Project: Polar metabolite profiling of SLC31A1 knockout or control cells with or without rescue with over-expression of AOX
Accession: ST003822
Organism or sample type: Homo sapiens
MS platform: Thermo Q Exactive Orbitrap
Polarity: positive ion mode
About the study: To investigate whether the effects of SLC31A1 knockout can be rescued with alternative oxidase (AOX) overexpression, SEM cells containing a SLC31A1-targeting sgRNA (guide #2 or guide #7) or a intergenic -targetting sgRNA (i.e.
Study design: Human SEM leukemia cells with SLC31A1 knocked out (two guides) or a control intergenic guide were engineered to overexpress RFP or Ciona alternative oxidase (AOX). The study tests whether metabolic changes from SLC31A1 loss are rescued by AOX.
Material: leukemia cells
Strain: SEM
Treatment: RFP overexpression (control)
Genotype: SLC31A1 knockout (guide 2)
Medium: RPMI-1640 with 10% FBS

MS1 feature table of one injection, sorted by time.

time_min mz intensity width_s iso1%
10.02 323.107 8.0e4 31 -
10.02 324.058 7.6e4 12 -
10.02 305.097 6.4e4 57 -
10.02 255.048 5.2e4 16 -
10.02 170.045 5.1e4 20 -
10.02 136.039 4.8e4 20 -
10.02 274.056 4.7e4 15 -
10.02 159.029 4.7e4 27 -
10.02 281.098 4.5e4 14 -
10.02 309.092 4.4e4 9 -
10.05 351.091 1.0e5 42 -
10.05 173.056 9.4e4 36 -
10.05 244.045 8.9e4 14 -
10.05 144.138 8.8e4 345 -
10.05 338.107 4.9e4 15 -
10.05 154.050 4.1e4 26 -
10.05 151.039 3.6e4 15 -
10.05 125.023 3.5e4 21 -
10.07 322.076 2.9e5 29 -
10.07 325.075 2.6e5 26 -
10.07 88.112 1.4e5 113 -
10.07 381.042 1.0e5 26 -
10.07 160.060 9.8e4 94 -
10.07 354.102 7.0e4 12 -
10.07 444.078 6.4e4 15 -
10.07 140.126 6.3e4 236 -
10.07 153.066 4.1e4 36 -
10.07 129.066 3.8e4 29 -
10.10 296.097 3.7e5 67 -
10.10 231.011 3.5e5 15 -
10.10 129.018 2.5e5 29 -
10.10 251.087 2.4e5 12 -
10.10 247.092 2.4e5 20 -
10.10 164.103 2.3e5 11 -
10.10 277.102 2.0e5 11 -
10.10 319.076 1.6e5 47 -
10.10 265.103 1.4e5 53 -
10.10 226.056 1.4e5 15 -
10.10 246.061 1.4e5 24 -
10.10 384.076 1.3e5 11 -
10.10 295.113 1.1e5 24 -
10.10 439.019 9.7e4 11 -
10.10 203.066 8.8e4 26 -
10.10 241.031 7.5e4 9 -
10.10 208.045 7.2e4 56 -
10.10 425.092 5.9e4 56 -
10.10 139.050 5.9e4 114 -
10.10 388.086 5.9e4 87 -
10.10 172.061 5.2e4 26 -
10.10 132.102 5.2e4 75 -
10.10 344.058 4.9e4 12 -
10.10 141.066 4.7e4 104 -
10.10 259.092 4.5e4 14 -
10.13 444.134 2.2e5 56 -
10.13 164.055 1.2e5 14 -
10.13 206.066 8.9e4 56 -
10.13 318.080 8.2e4 59 -
10.13 371.059 7.1e4 29 -
10.13 595.112 6.9e4 21 -
10.13 235.092 6.6e4 24 -
10.13 514.120 5.1e4 14 -
10.13 315.070 4.5e4 50 -
10.13 251.041 4.3e4 8 -
10.13 134.118 4.1e4 18 -
10.15 277.139 8.6e4 12 -
10.15 270.058 7.7e4 12 -
10.15 461.015 4.9e4 8 -
10.15 290.087 4.8e4 75 -
10.15 98.096 4.2e4 27 -
10.18 264.071 2.1e5 24 -
10.18 204.050 1.3e5 15 -
10.18 371.035 5.6e4 11 -
10.18 248.124 5.6e4 17 -
10.18 187.071 5.4e4 11 -
10.20 363.052 2.6e5 18 -
10.20 137.046 2.4e5 14 -
10.20 358.097 2.0e5 27 -
10.20 401.070 1.5e5 52 -
10.20 335.096 1.0e5 44 -
10.20 368.081 7.8e4 56 -
10.20 279.090 6.4e4 71 -
10.20 386.128 5.7e4 26 -
10.20 390.063 5.3e4 30 -
10.20 103.058 3.8e4 12 -
10.20 182.078 3.8e4 17 -
10.23 353.107 1.1e5 30 -
10.23 262.103 8.3e4 20 -
10.23 529.082 7.8e4 30 -
10.23 416.139 4.4e4 36 -
10.23 252.993 3.9e4 15 -
10.23 721.502 3.9e4 18 -
10.25 221.077 1.8e5 12 -
10.25 236.076 1.2e5 51 -
10.25 128.071 3.8e4 24 -
10.28 266.087 2.5e5 65 -
10.28 433.094 2.4e5 43 -
10.28 209.003 8.9e4 29 -
10.28 418.096 6.3e4 62 -
10.28 150.998 3.9e4 12 -
10.28 207.062 3.5e4 11 -
10.28 317.086 3.4e4 26 -
10.30 314.108 2.4e5 43 -
10.30 482.113 7.2e4 24 -
10.30 488.003 5.3e4 17 -
10.30 142.026 4.9e4 15 -
10.30 482.149 2.9e4 21 -
10.33 402.123 5.3e4 12 -
10.33 454.154 4.2e4 12 -
10.33 232.140 4.1e4 12 -
10.33 386.108 3.9e4 8 -
10.33 208.060 3.5e4 11 -
10.33 544.152 3.3e4 20 -
10.35 390.102 1.2e5 53 -
10.35 346.039 7.0e4 6 -
10.35 444.378 3.0e4 9 -
10.38 248.087 8.9e4 17 -
10.38 112.050 5.7e4 17 -
10.38 355.065 5.4e4 118 -
10.38 180.045 3.2e4 12 -
10.38 114.055 2.8e4 11 -
10.40 463.071 1.6e5 17 -
10.40 314.074 1.3e5 15 -
10.40 243.026 7.6e4 17 -
10.40 357.055 7.2e4 8 -
10.40 494.112 4.8e4 9 -
10.43 408.112 2.0e5 47 34
10.43 484.129 1.1e5 27 -
10.43 489.084 1.0e5 18 -
10.43 447.073 9.4e4 36 -
10.43 440.102 8.7e4 32 -
10.43 485.053 5.8e4 11 -
10.43 283.019 5.5e4 12 -
10.43 421.095 5.2e4 73 -
10.43 346.086 4.8e4 34 -
10.43 340.122 4.3e4 12 -
10.43 133.069 3.8e4 20 -
10.45 369.053 1.5e5 14 -
10.45 386.094 9.1e4 17 -
10.45 273.072 8.0e4 15 -
10.45 618.146 5.0e4 20 -
10.45 290.146 4.5e4 9 -
10.45 285.093 3.5e4 6 -
10.48 319.063 2.4e5 53 -
10.48 345.042 2.1e5 15 -
10.48 312.092 1.8e5 43 -
10.48 442.118 1.6e5 63 -
10.48 317.047 1.5e5 30 -
10.48 245.026 5.4e4 9 -
10.48 360.054 5.3e4 23 -
10.48 285.071 5.1e4 32 -
10.48 505.119 4.8e4 67 -
10.48 245.077 4.6e4 27 -
10.48 281.026 4.4e4 11 -
10.48 304.102 4.0e4 12 -
10.48 298.055 4.0e4 12 -
10.48 421.108 3.3e4 34 -
10.51 223.075 3.5e5 12 -
10.51 431.078 1.8e5 37 -
10.51 259.045 1.6e5 30 -
10.51 339.102 1.4e5 53 -
10.51 389.129 6.6e4 11 -
10.51 478.062 5.2e4 9 -
10.51 453.086 5.1e4 20 -
10.51 232.043 5.1e4 26 -
10.51 545.112 4.1e4 12 -
10.51 295.084 3.8e4 30 -
10.53 227.055 2.6e5 15 -
10.53 370.133 1.7e5 14 -
10.53 415.084 1.3e5 18 -
10.53 389.069 1.2e5 53 -
10.53 378.102 8.4e4 73 -
10.53 363.032 8.1e4 15 -
10.53 540.157 7.1e4 20 -
10.53 139.018 3.1e4 21 -
10.56 289.054 2.2e5 29 -
10.56 184.049 1.9e5 15 -
10.56 274.056 1.7e5 23 -
10.56 171.005 1.6e5 11 -
10.56 200.056 1.1e5 17 -
10.56 318.092 1.0e5 14 -
10.56 598.141 5.6e4 9 -
10.56 405.064 4.0e4 17 -
10.56 193.013 3.7e4 8 -
10.56 346.056 3.4e4 6 -
10.58 305.049 2.6e5 23 -
10.58 261.072 2.3e5 12 -
10.58 338.071 1.8e5 26 -
10.58 279.071 1.5e5 46 -
10.58 373.074 1.3e5 71 -
10.58 271.044 1.3e5 24 -
10.58 361.075 9.0e4 66 -
10.58 287.039 8.3e4 29 -
10.58 185.044 8.3e4 23 -
10.58 307.076 8.2e4 27 -
10.58 377.070 7.6e4 96 -
10.58 196.061 6.1e4 37 -
10.58 332.060 5.9e4 53 -
10.58 211.024 5.9e4 35 -
10.58 316.065 5.4e4 111 -
10.58 327.070 5.3e4 59 -
